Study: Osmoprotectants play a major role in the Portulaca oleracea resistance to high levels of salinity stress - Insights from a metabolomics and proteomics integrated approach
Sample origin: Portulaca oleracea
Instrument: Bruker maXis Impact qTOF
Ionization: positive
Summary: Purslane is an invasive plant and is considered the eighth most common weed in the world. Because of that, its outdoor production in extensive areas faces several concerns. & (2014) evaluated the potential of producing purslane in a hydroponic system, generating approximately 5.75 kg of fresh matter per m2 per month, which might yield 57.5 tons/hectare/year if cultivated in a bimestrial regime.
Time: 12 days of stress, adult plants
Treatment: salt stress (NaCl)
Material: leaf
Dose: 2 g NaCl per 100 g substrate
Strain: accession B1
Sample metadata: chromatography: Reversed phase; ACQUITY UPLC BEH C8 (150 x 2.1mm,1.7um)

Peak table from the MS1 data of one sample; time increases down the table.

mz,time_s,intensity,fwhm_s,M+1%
787.585,491,9.3e2,12,-
495.833,492,8.2e2,9,-
883.699,492,9.4e2,20,-
300.203,492,8.2e2,5,-
768.666,493,1.1e3,14,-
359.316,493,1.1e3,8,-
360.323,493,8.2e2,6,-
308.192,493,1.1e3,7,-
1048.800,493,8.4e2,11,-
569.433,494,2.0e3,14,-
789.595,494,1.8e3,14,-
378.901,494,8.8e2,24,-
758.221,494,8.6e2,10,-
492.887,494,8.0e2,4,-
769.670,494,9.5e2,9,-
664.459,494,9.3e2,4,-
300.930,494,8.5e2,8,-
780.558,495,1.1e3,12,-
300.895,495,1.0e3,9,-
777.898,495,1.0e3,24,-
805.604,495,8.4e2,8,-
549.407,495,8.0e2,15,-
700.844,495,1.5e3,5,-
681.494,495,8.8e2,9,-
377.327,495,8.7e2,3,-
1013.226,495,8.2e2,17,-
832.238,495,8.0e2,2,-
897.141,496,1.1e3,3,-
763.603,496,1.0e3,23,-
367.115,496,8.9e2,3,-
353.267,497,1.1e3,59,-
486.307,497,1.1e3,21,-
468.390,497,9.4e2,21,-
955.184,497,8.7e2,20,-
720.190,497,8.5e2,7,105
872.702,497,2.1e3,17,-
388.255,497,1.1e3,88,-
331.923,497,8.3e2,10,-
306.894,498,1.0e3,13,-
809.579,499,1.2e3,8,-
1012.725,499,9.3e2,11,-
719.856,500,8.6e2,4,-
431.241,500,8.6e2,10,-
778.567,501,9.8e2,2,-
424.897,501,1.2e3,33,-
873.711,501,8.9e2,11,-
751.536,502,1.0e3,14,-
642.467,502,1.0e3,3,-
1041.742,502,8.0e2,4,-
867.619,502,1.2e3,30,-
344.228,502,1.1e3,40,-
1521.977,503,1.3e3,3,-
739.537,503,1.0e3,9,92
758.552,503,8.9e2,4,-
485.848,503,2.2e3,2,-
336.931,503,2.1e3,3,-
485.813,503,1.8e3,1,-
322.916,503,1.4e3,3,-
509.849,503,9.0e2,11,-
720.191,504,1.1e3,22,-
874.969,505,1.1e3,14,-
327.008,505,1.4e3,52,-
473.829,506,1.1e3,28,-
431.242,506,8.7e2,12,-
297.878,506,8.5e2,7,-
839.101,506,9.5e2,23,-
300.929,506,8.6e2,4,-
664.463,507,8.5e2,4,-
388.255,507,1.2e3,9,-
758.886,508,1.1e3,45,-
345.134,508,1.3e3,30,-
855.621,509,8.4e2,14,97
406.330,509,9.1e2,12,-
693.495,510,1.0e3,11,-
809.579,510,8.4e2,10,-
681.493,510,1.2e3,12,-
1042.248,510,9.1e2,8,-
913.665,510,8.5e2,8,-
816.927,511,1.0e3,29,75
430.914,511,1.1e3,17,-
415.272,511,8.1e2,5,-
428.447,512,1.1e3,10,-
495.833,512,8.8e2,14,-
810.081,512,8.0e2,8,-
739.580,513,8.9e2,3,-
492.840,513,8.8e2,4,-
701.176,513,8.4e2,5,-
836.273,513,8.1e2,7,-
780.557,513,1.1e3,26,-
739.539,513,1.1e3,38,-
324.153,513,9.3e2,36,-
664.466,513,8.5e2,9,-
336.927,513,8.4e2,5,-
926.164,514,9.4e2,20,-
875.639,514,1.0e3,7,-
351.399,514,9.0e2,5,-
345.138,514,8.2e2,3,-
433.402,515,1.2e3,15,-
719.857,515,8.7e2,6,-
874.968,516,9.2e2,17,-
